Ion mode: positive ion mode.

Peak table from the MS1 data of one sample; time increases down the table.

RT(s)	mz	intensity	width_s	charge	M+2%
1111	146.938	3.7e1	12	-	-
1114	246.857	4.7e1	11	-	-
1122	246.860	3.8e1	4	-	-
1124	139.962	3.0e1	3	-	-
1129	146.936	4.9e1	19	1	-
1132	246.862	3.0e1	5	-	-
1134	107.950	4.3e1	19	-	-
1143	146.936	4.6e1	20	1	-
1143	186.953	3.2e1	5	-	-
1147	163.940	3.0e1	5	-	-
1148	128.949	5.4e1	16	-	-
1149	145.930	5.2e1	16	-	-
1150	128.950	4.7e1	11	-	-
1154	145.933	7.1e1	13	-	-
1155	146.934	3.9e1	7	-	-
1161	163.939	3.2e1	17	-	-
1162	130.964	3.6e1	9	1	-
1163	158.002	3.2e1	5	-	-
1164	146.934	3.7e1	3	-	-
